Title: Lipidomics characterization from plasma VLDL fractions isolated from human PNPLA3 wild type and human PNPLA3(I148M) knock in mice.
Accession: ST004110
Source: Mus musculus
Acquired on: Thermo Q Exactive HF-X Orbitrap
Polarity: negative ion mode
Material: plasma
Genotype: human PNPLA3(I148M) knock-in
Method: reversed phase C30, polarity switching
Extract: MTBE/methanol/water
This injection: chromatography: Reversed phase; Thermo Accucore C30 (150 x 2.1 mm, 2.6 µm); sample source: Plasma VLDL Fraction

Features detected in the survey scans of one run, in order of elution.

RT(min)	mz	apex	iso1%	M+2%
25.12	623.5997	8.9e4	-	-
25.12	555.4752	7.2e4	-	-
25.14	814.6021	1.6e5	-	-
25.14	344.0910	1.5e5	-	-
25.14	919.9059	1.1e5	-	-
25.14	607.6049	9.1e4	-	-
25.14	266.9105	7.6e4	-	-
25.15	510.8821	1.3e5	-	-
25.15	269.1401	1.2e5	-	-
25.15	262.0751	1.0e5	-	-
25.15	239.1294	7.7e4	-	-
25.16	241.0946	1.4e5	-	-
25.16	247.7947	8.7e4	-	-
25.16	604.8512	7.6e4	-	-
25.18	208.0494	9.0e4	-	-
25.19	224.9670	1.7e5	-	-
25.19	301.5261	9.5e4	-	-
25.21	713.6215	1.3e5	-	-
25.21	492.8560	1.1e5	-	-
25.21	714.6252	1.0e5	-	-
25.21	230.0415	9.9e4	-	-
25.21	621.6195	8.7e4	-	-
25.21	626.5805	8.5e4	-	-
25.22	314.1091	1.1e5	-	-
25.22	556.8712	1.1e5	-	-
25.22	588.8355	1.0e5	-	-
25.22	249.2182	9.1e4	-	-
25.22	578.8700	8.5e4	-	-
25.22	204.9699	6.0e4	-	-
25.24	838.9489	1.1e5	-	-
25.24	442.8951	1.1e5	-	-
25.24	313.0465	9.6e4	-	-
25.24	202.9180	9.1e4	-	-
25.24	490.8583	9.1e4	-	-
25.24	494.8525	7.8e4	-	-
25.24	385.1340	7.5e4	-	-
25.24	521.9144	6.8e4	-	-
25.25	468.4513	1.0e5	-	-
25.25	244.1067	9.4e4	-	-
25.25	466.9453	9.2e4	-	-
